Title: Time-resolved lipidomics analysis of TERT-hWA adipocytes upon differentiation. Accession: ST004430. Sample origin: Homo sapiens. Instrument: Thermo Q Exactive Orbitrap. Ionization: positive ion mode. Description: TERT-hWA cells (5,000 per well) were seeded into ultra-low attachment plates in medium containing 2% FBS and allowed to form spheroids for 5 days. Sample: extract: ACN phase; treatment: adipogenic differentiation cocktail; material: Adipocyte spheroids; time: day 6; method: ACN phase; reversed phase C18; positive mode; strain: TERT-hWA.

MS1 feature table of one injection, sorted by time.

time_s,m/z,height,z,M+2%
1627,332.0057,9.9e4,-,-
1627,357.9192,7.1e4,-,-
1627,601.4719,6.2e4,-,-
1627,297.2055,5.7e4,-,-
1627,363.3109,4.8e4,-,-
1629,269.1748,1.2e5,-,-
1629,497.3979,8.3e4,-,-
1629,348.2020,7.1e4,-,-
1629,281.2109,6.3e4,-,-
1629,493.4448,5.9e4,-,-
1632,283.1902,8.7e4,-,-
1632,264.9100,7.3e4,-,-
1632,252.0506,6.5e4,-,-
1632,276.1446,5.5e4,-,-
1632,291.1567,5.1e4,-,-
1632,286.2744,4.9e4,-,-
1632,405.8491,4.7e4,-,-
1635,326.2689,9.5e4,-,-
1635,377.3266,7.9e4,-,-
1635,295.1899,7.4e4,-,-
1635,456.8472,7.4e4,-,-
1635,284.2222,6.3e4,-,-
1635,391.3111,5.8e4,-,-
1635,332.8401,5.5e4,-,-
1635,555.1770,5.4e4,-,-
1635,302.1590,5.2e4,-,-
1637,553.1983,8.3e4,-,-
1637,379.2529,7.6e4,-,-
1637,371.1013,5.8e4,-,-
1637,365.3459,5.2e4,-,-
1637,281.8429,4.5e4,-,-
1640,251.2006,1.3e5,-,-
1640,388.2546,8.2e4,-,-
1640,392.2287,7.3e4,-,-
1640,524.8346,7.1e4,-,-
1640,339.1783,6.4e4,-,-
1640,476.4189,6.3e4,-,-
1640,646.4599,6.2e4,-,-
1640,300.2170,5.0e4,-,-
1643,268.1756,8.2e4,-,-
1643,441.2106,6.4e4,-,-
1645,546.3435,1.5e5,-,-
1645,261.2427,1.3e5,-,-
1645,336.2020,1.3e5,-,-
1645,411.1727,1.2e5,-,-
1645,304.1757,1.2e5,-,-
1645,265.1420,1.0e5,-,-
1645,293.2099,8.7e4,-,-
1645,538.1640,7.9e4,-,-
1645,380.2283,6.8e4,-,-
1645,400.8846,6.1e4,-,-
1645,307.3041,5.0e4,-,-
1648,257.1902,1.4e5,-,-
1648,289.9318,1.4e5,-,-
1648,527.4355,1.4e5,-,-
1648,377.2689,7.3e4,-,-
1648,301.9883,6.7e4,-,-
1648,306.2639,5.1e4,-,-
1651,409.3725,8.7e4,-,-
1651,531.4779,7.4e4,-,-
1651,344.0348,6.1e4,-,-
1651,278.1602,5.9e4,-,-
1651,261.1312,5.6e4,-,-
1651,269.0745,4.5e4,-,-
1653,386.9189,7.8e4,-,-
1653,322.8686,6.9e4,-,-
1656,433.3317,1.2e5,-,-
1656,313.2739,1.1e5,-,-
1656,270.2794,1.0e5,-,-
1656,320.8715,1.0e5,-,-
1656,338.2321,9.4e4,-,-
1656,563.3706,7.3e4,-,-
1656,613.1836,7.0e4,-,-
1656,594.6023,6.8e4,-,-
1656,273.1390,5.7e4,-,-
1656,418.2440,4.8e4,-,-
1658,380.2798,1.5e5,-,-
1658,252.1889,1.0e5,-,-
1658,376.2333,9.8e4,-,-
1658,267.2319,7.0e4,-,-
1658,258.2068,6.2e4,-,-
1658,364.2567,4.9e4,-,-
1658,389.2686,4.7e4,-,-
1658,554.1961,4.7e4,-,-
1661,628.5001,1.2e5,-,-
1661,263.0818,4.9e4,-,-
1664,277.1416,1.2e5,-,-
1666,338.2690,1.3e5,-,-
1666,330.1700,8.8e4,-,-
1666,297.2791,7.2e4,-,-
1666,702.5369,6.8e4,-,-
1666,316.2120,6.3e4,-,-
1666,300.2170,6.1e4,-,-
1666,353.1939,6.1e4,-,-
1666,304.2123,5.8e4,-,-
1666,291.1568,5.4e4,-,-
1666,560.4237,5.3e4,-,-
1666,287.1476,5.2e4,-,-
1669,286.2016,7.7e4,-,-
1669,298.2458,7.6e4,-,-
1669,301.1635,7.1e4,-,-
1669,288.2171,6.9e4,-,-
1669,402.3581,6.1e4,-,-
1669,365.3457,5.0e4,-,-
1669,666.6879,4.3e4,-,-
1672,450.3583,1.5e5,-,-
1672,305.2525,1.3e5,-,-
1672,288.2253,9.0e4,-,-
1672,346.0319,5.9e4,-,-
1672,364.1754,5.3e4,-,-
1672,628.1936,4.7e4,-,-
1672,391.3058,4.6e4,-,-
1674,302.1965,1.1e5,-,-
1674,765.5783,1.1e5,-,-
1674,257.0998,8.3e4,-,-
1674,341.1944,7.4e4,-,-
1674,269.0745,5.4e4,-,-
1674,339.2888,5.1e4,-,-
1677,557.4459,8.3e4,-,-
1677,388.8594,7.5e4,-,-
1677,328.2484,6.1e4,-,-
1677,307.1520,5.0e4,-,-
1677,538.8007,4.8e4,-,-
1680,387.1360,5.9e4,-,-
1680,256.1622,5.6e4,-,-
1680,415.8779,5.2e4,-,-
1680,276.2618,4.9e4,-,-
1680,300.2536,4.4e4,-,-
1685,470.2463,1.0e5,-,-
1685,389.3464,7.9e4,-,-
1685,538.1459,7.3e4,-,-
1685,286.1652,6.2e4,-,-
1685,290.2773,5.2e4,-,-
1685,256.1548,4.6e4,-,-
1688,351.3303,9.6e4,-,-
1688,427.8470,8.2e4,-,-
1688,456.2302,5.7e4,-,-
1688,284.3313,5.2e4,-,-
1690,281.1652,1.2e5,-,-
1690,374.2175,4.6e4,-,-
1693,274.1650,1.4e5,-,-
1693,330.1912,5.8e4,-,-
1693,322.2955,5.5e4,-,-
1696,468.8724,5.3e4,-,-
1698,285.2060,4.6e4,-,-
1701,293.1729,1.3e5,-,-
1701,407.2794,6.9e4,-,-
1701,334.8373,6.1e4,-,-
1701,258.2067,4.5e4,-,-
1703,347.8904,9.2e4,-,-
1703,349.2372,7.2e4,-,-
1703,362.2273,6.9e4,-,-
1703,276.1446,6.6e4,-,-
1703,498.4006,6.2e4,-,-
1703,290.9525,6.2e4,-,-
1703,323.1822,5.4e4,-,-
1703,292.1756,5.4e4,-,-
1703,405.2638,4.5e4,-,-
1706,352.3061,1.4e5,-,-
1706,311.1844,9.8e4,-,-
1706,400.8846,7.2e4,-,-
1706,367.2101,6.1e4,-,-
1709,268.1991,5.6e4,-,-
1709,305.1722,4.8e4,-,-
1711,267.1579,1.3e5,-,-
1711,462.1470,7.6e4,-,-
1711,336.2381,6.0e4,-,-
1711,659.5138,5.9e4,-,-
1711,344.0351,5.8e4,-,-
1711,408.3324,5.8e4,-,-
1714,320.2070,1.0e5,-,-
1714,352.2338,5.7e4,-,-
1714,493.8944,5.3e4,-,-
1714,307.3040,4.5e4,-,-
1717,324.2748,1.5e5,-,-
1717,265.1801,1.3e5,-,-
1717,524.8344,5.8e4,-,-
1717,391.2636,5.3e4,-,-
1717,276.2619,4.6e4,-,-
1719,281.2476,1.4e5,-,-
1719,332.9993,1.1e5,-,-
1719,332.8971,6.7e4,-,-
1719,555.1773,6.0e4,-,-
1722,287.9617,1.1e5,-,-
1722,316.1753,8.3e4,-,-
1722,359.8592,7.8e4,-,-
1722,311.2947,6.8e4,-,-
1722,291.8716,6.6e4,-,-
1722,319.2844,6.6e4,-,-
1722,389.1125,5.6e4,-,-
1722,386.2332,5.4e4,-,-
1722,281.0998,4.7e4,-,-
1722,277.2158,4.3e4,-,-
1725,301.9006,1.2e5,-,-
1725,260.1496,1.1e5,-,-
1725,255.1211,9.4e4,-,-
1725,283.2260,8.7e4,-,-
1725,402.8247,7.9e4,-,-
1725,334.2951,6.1e4,-,-
1725,267.2686,6.1e4,-,-
